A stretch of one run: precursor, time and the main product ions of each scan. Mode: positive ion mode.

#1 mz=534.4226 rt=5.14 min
m/z = 116.9681, 134.9785, 152.9890, 195.0360, 196.0394, 237.0826, 238.0865, 298.3465, 299.3497
Abundance = 100, 9, 5, 99, 3, 100, 4, 44, 5

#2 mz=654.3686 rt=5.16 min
m/z = 57.0706, 92.0235, 143.0854, 147.1169, 165.0309, 173.0361, 195.0361, 229.0983, 239.0829, 241.0626, 297.1244, 298.3452, 337.0228, 353.1870, 354.1900, 461.3228, 525.2209, 581.2830, 582.2806, 637.3417, 638.3486
Abundance = 12, 8, 5, 11, 90, 8, 3, 6, 2, 19, 23, 3, 4, 75, 6, 7, 12, 26, 4, 100, 17

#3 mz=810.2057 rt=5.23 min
m/z = 92.0208, 184.0731, 498.1502, 557.1635, 558.1645, 616.1760, 617.1786
Abundance = 7, 5, 13, 39, 8, 100, 14

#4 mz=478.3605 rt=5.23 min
m/z = 57.0705, 71.0860, 116.9681, 134.9786, 195.0359, 196.0398, 284.3307
Abundance = 2, 2, 65, 3, 100, 2, 23

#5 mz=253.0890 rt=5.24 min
m/z = 59.0611, 81.0703, 92.0221, 108.9267, 116.9681, 126.9370, 132.9629, 150.9555, 168.9836, 195.0359, 211.0314
Abundance = 100, 6, 3, 34, 50, 2, 9, 2, 25, 47, 3

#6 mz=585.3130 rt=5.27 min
m/z = 73.0290, 89.0601, 116.9681, 134.9790, 195.0359, 299.1385, 300.1410, 540.3810, 541.3834
Abundance = 3, 2, 74, 2, 100, 31, 2, 5, 3

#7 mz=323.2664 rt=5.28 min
m/z = 69.0705, 83.0222, 92.0228, 95.0858, 114.0261, 124.9473, 240.2688, 263.2364, 283.2750, 323.2657
Abundance = 4, 100, 6, 6, 4, 5, 29, 9, 5, 51

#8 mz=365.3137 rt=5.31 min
m/z = 57.0707, 58.0657, 69.0705, 73.0290, 81.0705, 83.0220, 83.0861, 89.0602, 92.0207, 95.0859, 109.1014, 151.0965, 217.2429, 239.0000, 323.2641, 365.3133
Abundance = 5, 5, 16, 6, 8, 10, 5, 5, 16, 7, 9, 8, 5, 6, 7, 100

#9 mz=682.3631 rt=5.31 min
m/z = 57.0706, 83.0497, 147.1165, 184.0739, 449.1483, 487.3411, 489.3565, 581.2377, 637.3046, 638.3114, 682.3588
Abundance = 7, 9, 6, 5, 19, 6, 2, 12, 100, 12, 5

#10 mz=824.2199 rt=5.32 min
m/z = 70.0217, 82.9011, 92.0228, 103.0220, 167.1133, 174.9251, 184.0748, 236.1909, 260.8119, 498.1516, 557.1621, 571.1786, 572.1830, 630.1913, 630.2974, 631.1931, 824.2167
Abundance = 3, 2, 10, 3, 2, 2, 3, 2, 3, 17, 19, 18, 4, 100, 3, 13, 5

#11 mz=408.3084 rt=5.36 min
m/z = 81.0191, 89.0602, 94.0267, 95.0346, 108.0423, 122.0575, 136.0732, 150.0887, 164.1046, 178.1202, 192.1359, 206.1516, 220.1672, 221.1747, 222.1799, 248.1619, 250.1774, 251.1805, 266.1724, 362.3020, 391.3412, 406.2919
Abundance = 100, 15, 43, 5, 7, 6, 8, 13, 12, 12, 7, 13, 6, 74, 7, 7, 98, 6, 32, 10, 13, 9

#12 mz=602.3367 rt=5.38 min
m/z = 81.0191, 94.0267, 146.0922, 150.0887, 164.1046, 184.0739, 192.1366, 206.1512, 217.0179, 220.1677, 221.1748, 222.1793, 250.1776, 250.2024, 251.1807, 266.1709, 326.1634, 362.3029, 406.2921, 408.3078, 527.8655, 581.7014
Abundance = 68, 22, 4, 7, 4, 5, 4, 4, 95, 12, 88, 7, 100, 6, 6, 40, 4, 13, 15, 18, 4, 4

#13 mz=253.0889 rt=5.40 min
m/z = 59.0612, 81.0704, 92.0219, 95.0862, 108.9268, 116.9681, 126.9373, 132.9626, 150.9558, 168.9838, 193.0031, 195.0359
Abundance = 100, 5, 5, 3, 32, 49, 4, 8, 4, 21, 4, 45

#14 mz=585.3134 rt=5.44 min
m/z = 59.0611, 116.9682, 134.9787, 195.0360, 299.1389
Abundance = 3, 69, 3, 100, 19

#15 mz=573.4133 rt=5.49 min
m/z = 55.0552, 57.0706, 59.0611, 81.0704, 83.0862, 89.9787, 92.0224, 95.0859, 98.9561, 100.0651, 116.9680, 119.0858, 161.1327, 179.1419, 195.0362, 217.0179, 545.3972, 573.4122
Abundance = 1, 1, 2, 2, 2, 1, 6, 2, 2, 1, 25, 1, 1, 2, 35, 6, 1, 100

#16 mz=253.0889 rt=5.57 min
m/z = 59.0612, 81.0704, 92.0239, 108.9267, 116.9681, 126.9371, 132.9630, 150.9561, 168.9838, 193.0019, 195.0360, 211.0311
Abundance = 100, 2, 2, 35, 53, 5, 11, 2, 23, 2, 47, 2

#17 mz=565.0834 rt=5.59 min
m/z = 59.0610, 89.0602, 104.1076, 116.9681, 118.9839, 133.0860, 134.9785, 152.9886, 159.0150, 184.0729, 184.8560, 192.8970, 195.0359, 196.0394, 268.9501, 310.9967, 329.0078, 353.0429, 371.0539, 372.0563, 547.3325
Abundance = 2, 9, 4, 58, 3, 4, 2, 2, 3, 4, 3, 3, 100, 2, 8, 5, 8, 3, 67, 3, 3

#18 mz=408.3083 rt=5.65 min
m/z = 81.0191, 81.0703, 94.0268, 95.0346, 95.0860, 108.0424, 122.0577, 136.0732, 150.0887, 164.1044, 178.1200, 192.1355, 206.1513, 220.1668, 221.1747, 222.1795, 248.1612, 250.1774, 251.1805, 266.1727, 362.3025, 389.3025
Abundance = 100, 5, 37, 5, 4, 10, 6, 10, 9, 14, 15, 9, 14, 8, 73, 6, 7, 83, 5, 17, 10, 4

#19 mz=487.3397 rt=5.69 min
m/z = 59.0608, 69.0702, 81.0705, 95.0854, 100.1121, 109.1010, 181.0081, 189.0884, 191.1040, 205.0804, 207.0977, 209.1145, 245.1509, 247.1664, 263.1614, 265.1778, 301.2129, 303.2298, 321.2396, 322.2430, 445.2599, 487.3343
Abundance = 4, 3, 4, 4, 4, 3, 3, 20, 8, 3, 4, 16, 16, 6, 12, 6, 7, 4, 100, 8, 3, 49

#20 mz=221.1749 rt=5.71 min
m/z = 58.0659, 81.0191, 90.9771, 91.0545, 94.0267, 95.0347, 98.9757, 105.0703, 108.0422, 116.9862, 118.9837, 119.0491, 119.0856, 122.0581, 134.9967, 136.0738, 150.0890, 161.0308, 161.1323, 164.1049, 178.1204, 192.1369
Abundance = 8, 100, 8, 4, 56, 8, 15, 4, 9, 9, 20, 4, 3, 3, 3, 9, 17, 10, 5, 4, 14, 3

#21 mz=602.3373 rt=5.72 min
m/z = 59.0611, 81.0191, 86.0968, 94.0267, 104.1073, 108.0424, 136.0730, 150.0888, 164.1049, 178.1203, 184.0726, 192.1352, 206.1517, 217.0176, 220.1667, 221.1747, 222.1810, 248.1630, 250.1771, 266.1723, 362.3020, 408.3068
Abundance = 6, 42, 2, 17, 8, 2, 3, 3, 7, 8, 15, 2, 7, 100, 6, 51, 2, 3, 47, 14, 8, 3

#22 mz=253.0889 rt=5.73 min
m/z = 59.0612, 108.9268, 116.9682, 168.9839, 195.0360
Abundance = 100, 5, 37, 3, 45

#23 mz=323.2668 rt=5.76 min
m/z = 62.9824, 69.0703, 69.8900, 71.0864, 81.0705, 83.0221, 92.0598, 95.0865, 97.1016, 204.0763, 240.2681, 263.2345, 264.0877, 282.2794, 323.2668
Abundance = 25, 3, 2, 3, 4, 100, 3, 3, 3, 3, 32, 16, 3, 26, 50

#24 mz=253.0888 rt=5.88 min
m/z = 59.0612, 81.0707, 92.0241, 95.0861, 108.9268, 109.1016, 116.9682, 126.9371, 132.9630, 150.9554, 168.9837, 195.0360
Abundance = 100, 3, 2, 2, 39, 2, 52, 7, 11, 4, 27, 45

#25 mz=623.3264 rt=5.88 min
m/z = 59.0612, 92.0228, 93.0700, 116.9684, 195.0364, 217.0188, 244.7794, 408.9811, 429.2969, 430.3010, 485.6936, 485.8851
Abundance = 17, 14, 2, 5, 15, 25, 3, 3, 100, 6, 3, 4

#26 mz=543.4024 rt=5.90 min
m/z = 53.9758, 57.0707, 57.0831, 60.0815, 81.0704, 92.0199, 92.0253, 346.7469, 543.4023
Abundance = 3, 4, 3, 6, 6, 13, 5, 4, 100

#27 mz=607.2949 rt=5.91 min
m/z = 59.0611, 67.0550, 72.9672, 89.0600, 95.0861, 100.1123, 116.9682, 133.0861, 217.0176, 218.0214, 301.1411, 326.1627, 397.8026, 413.2652, 414.2726
Abundance = 10, 3, 2, 17, 3, 4, 10, 3, 100, 4, 5, 2, 3, 47, 4

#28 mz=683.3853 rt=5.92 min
m/z = 59.0611, 92.0205, 195.0367, 209.1149, 217.0186, 239.1619, 273.1835, 326.2858, 427.8646, 489.3547, 490.3568, 643.8770
Abundance = 4, 17, 3, 22, 3, 4, 3, 3, 3, 100, 15, 3

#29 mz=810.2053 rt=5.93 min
m/z = 73.0292, 83.0641, 101.0415, 103.1301, 184.0729, 208.7980, 224.0478, 288.3097, 288.8423, 426.1737, 498.1504, 557.1614, 593.0770, 612.7430, 615.4576, 616.1763, 616.4587, 617.1763
Abundance = 3, 3, 2, 3, 5, 3, 3, 3, 4, 3, 6, 36, 3, 3, 20, 100, 7, 17

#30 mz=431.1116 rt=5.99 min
m/z = 81.0703, 85.0652, 86.0967, 92.0226, 95.0856, 108.1135, 116.9681, 120.0814, 132.1019, 134.9786, 152.9890, 195.0358, 196.0382, 237.0824, 238.0879, 413.3389
Abundance = 3, 2, 3, 4, 3, 2, 100, 3, 4, 8, 3, 94, 2, 90, 2, 3

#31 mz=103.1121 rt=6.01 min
m/z = 53.0031, 58.0659, 59.0498, 60.0451, 60.0531, 60.0815, 61.0292, 72.0815, 74.0971, 75.1002
Abundance = 32, 25, 5, 14, 4, 12, 100, 9, 49, 4

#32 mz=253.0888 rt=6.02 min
m/z = 59.0611, 67.0548, 71.0861, 81.0702, 92.0195, 95.0858, 108.9267, 116.9681, 126.9372, 132.9628, 150.9556, 168.9837, 193.0022, 195.0358
Abundance = 100, 2, 2, 4, 2, 2, 37, 54, 6, 14, 2, 26, 2, 49

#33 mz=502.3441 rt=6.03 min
m/z = 57.0707, 133.0646, 177.0907, 289.0983, 345.1609, 346.1634, 401.2233, 402.2271, 457.2859, 458.2885, 502.3433
Abundance = 3, 3, 5, 17, 46, 3, 100, 8, 64, 7, 9

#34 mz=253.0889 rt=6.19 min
m/z = 59.0611, 95.0857, 108.9267, 116.9681, 126.9370, 132.9626, 168.9839, 193.0025, 195.0358
Abundance = 100, 3, 34, 48, 7, 9, 19, 2, 41

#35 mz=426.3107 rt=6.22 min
m/z = 59.0611, 83.0861, 92.0183, 92.0233, 95.0850, 97.1015, 109.1016, 109.9550, 217.0182, 224.8333, 376.3202, 390.3338, 391.3369, 404.6658, 426.3113
Abundance = 3, 2, 3, 7, 3, 2, 2, 2, 3, 2, 9, 100, 14, 3, 46

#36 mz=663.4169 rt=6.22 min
m/z = 57.0705, 116.9682, 184.0733, 195.0360, 217.0177, 327.0792, 383.1390, 439.2019, 469.3284, 470.3315, 495.2685, 551.3278, 607.3885
Abundance = 2, 60, 10, 100, 16, 13, 8, 9, 19, 3, 18, 5, 8

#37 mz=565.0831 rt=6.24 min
m/z = 89.0602, 92.0223, 116.9682, 118.9837, 133.0858, 134.9783, 159.0146, 161.0302, 184.0734, 184.8559, 192.8981, 195.0360, 196.0396, 268.9495, 310.9970, 329.0073, 353.0426, 371.0541, 372.0572
Abundance = 8, 2, 60, 5, 4, 2, 3, 2, 3, 3, 2, 100, 3, 7, 6, 9, 2, 65, 3

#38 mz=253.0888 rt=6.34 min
m/z = 59.0612, 81.0704, 95.0860, 108.9268, 116.9682, 126.9369, 132.9630, 150.9562, 168.9840, 193.0027, 195.0361, 211.0309
Abundance = 100, 2, 2, 38, 49, 7, 10, 4, 24, 2, 44, 2

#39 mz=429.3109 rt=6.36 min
m/z = 90.0569, 165.0910, 376.3183, 377.3223, 390.3338, 391.3373, 392.3401, 393.3442, 429.3109
Abundance = 5, 4, 7, 4, 100, 49, 13, 2, 20

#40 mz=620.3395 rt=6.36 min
m/z = 217.0181, 376.3176, 390.3338, 391.3371, 426.3103, 427.3140
Abundance = 6, 8, 100, 14, 82, 10

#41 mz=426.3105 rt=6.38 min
m/z = 376.3183, 390.3337, 391.3379, 426.3105
Abundance = 7, 100, 13, 44

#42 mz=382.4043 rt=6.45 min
m/z = 57.0706, 58.0659, 92.0206, 324.3622, 325.3659, 382.4029
Abundance = 3, 100, 2, 84, 10, 96

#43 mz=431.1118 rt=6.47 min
m/z = 59.0612, 83.0864, 85.0654, 90.9772, 92.0216, 102.0553, 116.9682, 134.9785, 174.1482, 195.0361, 237.0827, 311.3062, 367.2174, 412.3380, 413.3452
Abundance = 3, 3, 3, 2, 13, 2, 100, 7, 2, 74, 59, 2, 2, 4, 3

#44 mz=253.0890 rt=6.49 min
m/z = 59.0612, 81.0704, 95.0858, 108.9268, 116.9681, 126.9371, 132.9630, 150.9557, 168.9838, 193.0031, 195.0360, 211.0310
Abundance = 100, 2, 4, 33, 45, 6, 12, 4, 26, 4, 48, 4

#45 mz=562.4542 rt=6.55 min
m/z = 59.0611, 116.9681, 134.9785, 152.9886, 195.0359, 237.0826, 326.3770, 368.4250
Abundance = 3, 100, 10, 3, 91, 75, 40, 16

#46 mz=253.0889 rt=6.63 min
m/z = 59.0612, 92.0224, 95.0860, 108.9268, 116.9681, 126.9373, 132.9628, 150.9556, 150.9737, 168.9836, 193.0028, 195.0361
Abundance = 100, 6, 2, 42, 49, 7, 14, 2, 2, 27, 3, 43

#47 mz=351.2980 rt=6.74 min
m/z = 62.9823, 83.0222, 212.0866, 268.2997, 281.1322, 291.2657, 324.1497, 351.2976
Abundance = 3, 100, 3, 4, 4, 19, 13, 64

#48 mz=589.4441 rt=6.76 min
m/z = 59.0612, 60.0645, 67.0549, 81.0707, 95.0860, 217.0188, 292.2025, 333.2889, 339.2496, 530.4323, 589.4446
Abundance = 100, 3, 3, 3, 3, 4, 3, 5, 8, 11, 90

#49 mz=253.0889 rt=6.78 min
m/z = 59.0612, 95.0861, 108.9268, 116.9682, 132.9631, 168.9840, 195.0360
Abundance = 100, 2, 8, 36, 2, 4, 47

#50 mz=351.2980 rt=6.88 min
m/z = 62.9824, 83.0221, 92.0219, 123.0240, 268.2994, 281.1318, 291.2655, 324.1504, 351.2979
Abundance = 2, 100, 6, 3, 7, 4, 18, 19, 64

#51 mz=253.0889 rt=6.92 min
m/z = 59.0612, 92.0208, 108.9268, 116.9682, 132.9628, 134.9782, 168.9840, 193.0024, 195.0360
Abundance = 100, 3, 12, 45, 4, 2, 7, 2, 40

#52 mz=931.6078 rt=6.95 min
m/z = 69.0353, 69.0706, 83.0497, 147.1165, 159.0798, 215.1429, 223.0515, 241.0623, 244.9971, 268.2993, 269.3024, 271.2053, 279.1141, 311.3056, 335.1758, 397.0591, 433.1545, 453.1219, 509.1851, 565.2455, 621.3097, 622.3135
Abundance = 5, 3, 3, 8, 3, 4, 34, 6, 5, 55, 3, 7, 14, 10, 4, 4, 8, 11, 20, 9, 100, 12

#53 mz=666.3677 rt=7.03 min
m/z = 57.0693, 57.0724, 69.0337, 83.0479, 147.1143, 159.0797, 215.1432, 223.0516, 241.0623, 244.9970, 271.2050, 279.1140, 321.0263, 335.1770, 397.0577, 433.1538, 453.1212, 509.1852, 565.2464, 621.3098, 622.3136, 666.3680
Abundance = 7, 5, 6, 3, 9, 3, 5, 26, 5, 6, 6, 10, 3, 4, 3, 10, 9, 18, 6, 100, 14, 20

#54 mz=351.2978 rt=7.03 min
m/z = 83.0221, 109.0452, 123.0240, 191.0988, 268.2993, 281.1324, 291.2654, 311.3043, 324.1500, 351.2975
Abundance = 100, 4, 2, 2, 14, 4, 20, 2, 15, 62

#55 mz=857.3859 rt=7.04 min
m/z = 92.0221, 116.9682, 134.9784, 152.9891, 184.0739, 195.0360, 236.1679, 237.0827, 238.0853
Abundance = 5, 95, 10, 3, 7, 100, 3, 80, 4

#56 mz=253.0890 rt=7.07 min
m/z = 59.0612, 92.0198, 108.9268, 116.9681, 126.9371, 132.9630, 150.9560, 168.9838, 193.0025, 195.0360, 211.0307
Abundance = 100, 4, 25, 46, 5, 9, 4, 16, 4, 45, 3

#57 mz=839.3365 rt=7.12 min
m/z = 165.0310, 217.0177, 353.1863, 645.3074, 646.3104
Abundance = 7, 42, 4, 100, 13

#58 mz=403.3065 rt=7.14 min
m/z = 83.0607, 85.0653, 105.0704, 129.0181, 137.0457, 185.0812, 374.1468, 375.1495
Abundance = 3, 10, 2, 5, 100, 2, 15, 10

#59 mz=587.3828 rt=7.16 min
m/z = 92.0197, 116.9681, 117.9713, 195.0358, 196.0386, 217.0176, 218.0199, 393.0365, 393.2950, 393.3433, 394.0372, 587.3764
Abundance = 5, 39, 6, 38, 11, 100, 2, 28, 8, 20, 3, 94

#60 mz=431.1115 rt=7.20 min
m/z = 56.0501, 59.0611, 60.0815, 71.0862, 81.0704, 92.0230, 95.0859, 104.0530, 116.9681, 133.0316, 134.9786, 150.0581, 152.9890, 195.0359, 237.0824, 238.0871, 268.2997, 413.3409
Abundance = 3, 7, 7, 3, 2, 7, 6, 11, 100, 6, 10, 13, 3, 86, 58, 3, 2, 4

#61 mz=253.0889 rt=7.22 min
m/z = 59.0611, 92.0215, 95.0859, 108.9268, 116.9681, 126.9373, 132.9630, 150.9558, 168.9838, 193.0044, 195.0360
Abundance = 100, 4, 2, 36, 47, 5, 11, 4, 23, 2, 38

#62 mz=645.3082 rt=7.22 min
m/z = 87.9383, 92.0182, 92.0234, 107.0555, 165.0312, 184.0723, 195.0365, 293.1274, 353.1859, 466.0310, 466.1020, 645.3063
Abundance = 2, 3, 10, 2, 10, 3, 3, 3, 8, 2, 3, 100

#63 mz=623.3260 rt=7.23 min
m/z = 57.0707, 59.0612, 67.0547, 75.0001, 83.0497, 92.0230, 100.1129, 117.0101, 147.0205, 147.0800, 147.1167, 159.0204, 165.0308, 195.0362, 211.0522, 215.0828, 223.0512, 361.0958, 387.1467, 417.1586, 564.3912, 623.3268
Abundance = 14, 23, 3, 8, 49, 9, 3, 100, 13, 4, 7, 19, 16, 3, 8, 8, 4, 19, 4, 56, 4, 52

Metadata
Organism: Homo sapiens
Acquired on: Q-Exactive MS
Study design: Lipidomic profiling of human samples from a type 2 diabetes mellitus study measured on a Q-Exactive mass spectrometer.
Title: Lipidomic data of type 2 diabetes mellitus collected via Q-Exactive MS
